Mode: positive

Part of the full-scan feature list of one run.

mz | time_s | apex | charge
111.976 | 1092 | 8.7e1 | -
363.799 | 1092 | 4.3e1 | -
408.790 | 1093 | 5.7e1 | -
111.974 | 1102 | 4.6e1 | -
182.988 | 1105 | 7.2e1 | -
186.963 | 1108 | 5.7e1 | -
258.887 | 1108 | 5.5e1 | -
258.890 | 1110 | 5.8e1 | -
145.934 | 1117 | 4.2e1 | -
143.964 | 1120 | 6.1e1 | -
145.935 | 1124 | 4.7e1 | -
143.965 | 1124 | 6.0e1 | -
128.955 | 1126 | 5.1e1 | -
117.940 | 1134 | 6.6e1 | -
145.936 | 1140 | 6.6e1 | -
143.967 | 1143 | 4.4e1 | -
117.938 | 1144 | 5.9e1 | -
128.952 | 1151 | 4.5e1 | -
145.938 | 1156 | 5.6e1 | -
